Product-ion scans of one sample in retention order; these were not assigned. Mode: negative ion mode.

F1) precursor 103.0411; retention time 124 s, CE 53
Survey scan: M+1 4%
103.0414 <100>
57.0344 <61>
59.0138 <51>
73.0298 <34>

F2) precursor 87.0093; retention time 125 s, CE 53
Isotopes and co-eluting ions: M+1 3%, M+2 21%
87.0094 <100>
81.6307 <28>
78.4793 <25>
73.6890 <24>
53.6016 <20>

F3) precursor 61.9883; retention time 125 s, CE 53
61.9883 <100>

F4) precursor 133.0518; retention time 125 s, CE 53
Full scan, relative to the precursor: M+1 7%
133.0521 <100>
75.0091 <42>
72.9932 <40>
59.0137 <37>
71.0140 <33>
69.0346 <31>
87.8724 <22>
77.9705 <21>
56.0368 <20>
80.0793 <19>

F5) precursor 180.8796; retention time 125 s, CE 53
57.9755 <100>
180.8791 <31>
116.9358 <13>
59.9714 <10>
81.9444 <6>

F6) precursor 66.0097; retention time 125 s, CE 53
66.0098 <100>

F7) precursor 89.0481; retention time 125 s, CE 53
71.0140 <100>
87.0095 <61>

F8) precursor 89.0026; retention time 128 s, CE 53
71.0140 <100>
87.0095 <65>

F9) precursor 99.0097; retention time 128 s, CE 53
78.9691 <100>

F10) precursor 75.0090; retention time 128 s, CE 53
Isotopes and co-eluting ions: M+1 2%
75.0090 <100>
72.9934 <4>
71.1589 <4>
52.4217 <3>

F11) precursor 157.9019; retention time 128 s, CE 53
99.9268 <100>
57.9755 <55>
157.9020 <22>
131.9229 <10>
125.9305 <6>
91.9737 <5>
150.1582 <4>

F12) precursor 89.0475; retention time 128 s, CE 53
71.0139 <100>
87.0094 <68>

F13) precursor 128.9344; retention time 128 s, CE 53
84.9436 <100>
57.9479 <78>
89.2719 <75>
65.9637 <74>
67.2852 <73>
65.5229 <70>
69.7080 <69>

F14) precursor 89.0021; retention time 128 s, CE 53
71.0140 <100>
87.0095 <65>

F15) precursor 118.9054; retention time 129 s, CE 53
84.5333 <100>
74.2939 <99>
75.0337 <96>
65.4371 <95>
54.2850 <87>
80.5420 <86>
77.4671 <83>
54.2912 <79>

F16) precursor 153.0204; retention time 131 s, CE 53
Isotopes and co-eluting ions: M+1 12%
108.0230 <100>
109.0311 <72>
91.9734 <35>
153.0214 <27>
79.9578 <26>
127.0074 <22>

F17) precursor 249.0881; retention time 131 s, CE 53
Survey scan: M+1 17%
249.0884 <100>
120.0467 <98>
80.9653 <35>
79.9578 <32>
94.0908 <30>

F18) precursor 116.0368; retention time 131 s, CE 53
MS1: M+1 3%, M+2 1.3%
74.0250 <100>
72.0458 <12>
116.0369 <8>
91.9734 <5>

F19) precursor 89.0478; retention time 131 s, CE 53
71.0141 <100>
87.0095 <67>

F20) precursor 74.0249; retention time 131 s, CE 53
74.0249 <100>
56.0222 <18>
67.4634 <13>
59.0042 <12>
56.1994 <12>

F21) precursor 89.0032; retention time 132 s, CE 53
71.0140 <100>
87.0094 <57>

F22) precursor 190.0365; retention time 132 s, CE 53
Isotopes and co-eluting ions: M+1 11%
100.0412 <100>
91.9753 <98>
112.4516 <90>
166.0890 <81>
108.4066 <80>
76.4515 <76>

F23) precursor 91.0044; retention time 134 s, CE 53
55.9457 <100>

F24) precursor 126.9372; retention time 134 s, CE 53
82.9465 <100>

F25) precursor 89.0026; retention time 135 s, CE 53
71.0140 <100>
87.0093 <76>

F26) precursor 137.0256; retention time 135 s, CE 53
93.0354 <100>
137.0261 <13>
65.0397 <7>
59.0426 <6>
50.9639 <6>

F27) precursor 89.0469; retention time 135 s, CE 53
71.0139 <100>
87.0094 <69>

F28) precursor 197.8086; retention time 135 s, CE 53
162.8406 <100>
99.3236 <52>
65.7978 <44>
52.7047 <44>
55.5401 <40>
52.8495 <36>

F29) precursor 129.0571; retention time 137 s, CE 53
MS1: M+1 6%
129.0571 <100>
91.9764 <66>
69.9078 <56>
84.9445 <44>

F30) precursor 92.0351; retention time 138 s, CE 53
92.0355 <100>
52.4314 <20>
77.8676 <19>
69.1754 <17>
70.7286 <17>

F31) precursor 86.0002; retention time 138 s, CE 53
86.0002 <100>
83.0796 <18>
61.9681 <17>
55.9287 <16>

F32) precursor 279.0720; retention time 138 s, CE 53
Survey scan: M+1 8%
152.1757 <100>
186.9599 <96>
250.7920 <95>
67.0841 <94>
68.8896 <82>
91.9743 <82>
107.9952 <79>
98.9781 <74>

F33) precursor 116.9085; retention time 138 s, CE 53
73.0297 <100>
55.0187 <15>
99.9268 <6>

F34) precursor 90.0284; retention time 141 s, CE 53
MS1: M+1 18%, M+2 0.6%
90.0286 <100>
72.0173 <4>
88.0125 <2>
53.0787 <2>
78.0455 <2>
72.9712 <2>
80.0296 <2>

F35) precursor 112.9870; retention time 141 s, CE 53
68.9958 <100>
63.9458 <11>
56.9402 <11>
86.0758 <11>

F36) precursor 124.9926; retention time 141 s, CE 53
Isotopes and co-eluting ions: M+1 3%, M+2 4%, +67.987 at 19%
96.9611 <100>
124.9927 <29>
79.9578 <23>

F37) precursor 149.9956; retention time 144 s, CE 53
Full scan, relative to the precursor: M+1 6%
149.9956 <100>
106.0058 <52>
144.0714 <38>
98.0148 <38>
69.9305 <35>
50.9071 <32>

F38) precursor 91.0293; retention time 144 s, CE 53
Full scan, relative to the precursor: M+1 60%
91.0294 <100>
77.4049 <9>
66.9575 <9>
72.3819 <9>
63.2042 <8>
77.3191 <8>

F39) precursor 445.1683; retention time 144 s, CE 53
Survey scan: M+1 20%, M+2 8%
79.9578 <100>
222.0813 <81>
80.9659 <12>
106.9823 <9>
225.2322 <5>
300.9944 <5>
252.2573 <4>

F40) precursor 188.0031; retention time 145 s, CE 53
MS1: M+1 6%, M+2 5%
108.0468 <100>
79.9577 <92>
188.0031 <26>
107.0391 <21>

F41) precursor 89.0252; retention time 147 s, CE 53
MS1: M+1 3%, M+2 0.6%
89.0251 <100>
71.0139 <2>
87.0094 <2>

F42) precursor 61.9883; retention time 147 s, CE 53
61.9883 <100>

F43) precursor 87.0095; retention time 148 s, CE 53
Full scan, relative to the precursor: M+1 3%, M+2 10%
87.0092 <100>
59.0135 <18>
56.4734 <14>
59.3597 <14>
53.0095 <12>
54.5378 <12>

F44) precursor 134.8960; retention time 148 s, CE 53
134.8962 <100>
99.9269 <42>

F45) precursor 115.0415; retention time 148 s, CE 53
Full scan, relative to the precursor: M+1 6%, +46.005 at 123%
71.0142 <100>
65.9517 <87>
68.2680 <81>
64.8691 <79>
82.7179 <78>
86.1227 <69>
51.1831 <67>

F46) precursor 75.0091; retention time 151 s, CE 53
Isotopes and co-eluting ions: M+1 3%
75.0089 <100>
58.0941 <10>

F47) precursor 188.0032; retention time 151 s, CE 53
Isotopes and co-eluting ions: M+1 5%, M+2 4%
79.9577 <100>
109.0505 <80>
109.0309 <21>
108.0418 <15>
80.9575 <10>
99.9267 <9>
80.0901 <8>

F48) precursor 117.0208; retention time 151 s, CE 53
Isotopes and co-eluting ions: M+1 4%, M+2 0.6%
91.9740 <100>
74.0328 <53>
99.6128 <33>
98.2561 <30>
85.3335 <26>
52.7840 <24>

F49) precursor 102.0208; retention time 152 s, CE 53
102.0208 <100>
82.3078 <63>
75.6203 <58>
86.6654 <54>
69.8665 <52>
91.8388 <51>
87.0040 <48>
67.5128 <47>
50.6121 <39>

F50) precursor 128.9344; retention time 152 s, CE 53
104.0547 <100>
77.9994 <89>
63.8928 <84>
55.0615 <79>

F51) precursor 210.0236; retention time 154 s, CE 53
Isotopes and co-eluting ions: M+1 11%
130.0675 <100>
79.9578 <88>
210.0241 <58>
91.9745 <22>
146.0620 <10>
80.9656 <9>
129.9720 <7>
127.8753 <7>
57.9006 <6>

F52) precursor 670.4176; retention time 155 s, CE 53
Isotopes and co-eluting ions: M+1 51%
61.9883 <100>
607.4219 <31>
91.9735 <19>
431.3919 <10>
478.7675 <9>
91.9787 <8>
219.1847 <7>

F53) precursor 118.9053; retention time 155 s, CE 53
72.9933 <100>
78.0694 <60>
70.9868 <59>

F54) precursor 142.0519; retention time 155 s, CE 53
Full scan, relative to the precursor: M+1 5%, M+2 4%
142.0526 <100>
92.0971 <21>
59.1243 <19>
67.6347 <19>
61.0141 <18>
61.2461 <16>

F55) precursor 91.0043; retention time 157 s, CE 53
61.4223 <100>
64.5361 <92>
66.3767 <90>
59.9976 <86>
51.0620 <80>

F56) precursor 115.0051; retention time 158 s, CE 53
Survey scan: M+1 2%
71.0139 <100>
91.9752 <83>
75.0954 <59>
62.9208 <50>

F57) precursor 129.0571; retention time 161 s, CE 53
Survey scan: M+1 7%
84.9436 <100>
91.9753 <64>
109.7912 <58>
51.0013 <45>
54.5802 <44>

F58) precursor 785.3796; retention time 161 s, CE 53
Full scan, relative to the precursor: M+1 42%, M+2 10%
125.0256 <100>
204.9819 <63>
79.9575 <53>
80.9656 <34>
97.0307 <30>
69.0347 <22>
91.9716 <14>
736.8549 <13>
216.0490 <12>
173.0120 <10>
91.9768 <10>
187.8255 <10>

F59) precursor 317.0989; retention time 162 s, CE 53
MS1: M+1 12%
231.2813 <100>
261.4581 <100>
154.3379 <98>
116.7881 <83>
57.0882 <83>
57.3733 <79>
58.5912 <77>
53.7581 <76>
54.4707 <75>

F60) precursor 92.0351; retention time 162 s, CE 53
92.0351 <100>
53.1737 <15>
52.9189 <14>

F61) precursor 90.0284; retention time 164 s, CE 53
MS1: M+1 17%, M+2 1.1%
90.0285 <100>
88.0124 <4>
72.0173 <2>
60.9593 <2>

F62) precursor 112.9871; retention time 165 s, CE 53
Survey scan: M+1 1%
68.9958 <100>
84.2258 <7>
74.4996 <6>
58.6944 <6>
53.6988 <6>
53.1113 <6>

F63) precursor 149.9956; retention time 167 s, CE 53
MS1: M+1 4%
149.9957 <100>
65.0908 <54>
61.5101 <46>
106.8435 <46>
53.3825 <45>
67.8101 <40>

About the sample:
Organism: Rattus norvegicus
Instrument: Thermo Q Exactive Orbitrap
Preparation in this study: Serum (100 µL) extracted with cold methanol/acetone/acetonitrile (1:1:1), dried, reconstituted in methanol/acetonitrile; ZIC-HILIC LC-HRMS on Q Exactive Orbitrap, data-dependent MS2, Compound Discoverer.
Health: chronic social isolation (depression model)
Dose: 15 mg/kg/day
Treatment: fluoxetine
Material: serum
Time: 3 weeks treatment
Study: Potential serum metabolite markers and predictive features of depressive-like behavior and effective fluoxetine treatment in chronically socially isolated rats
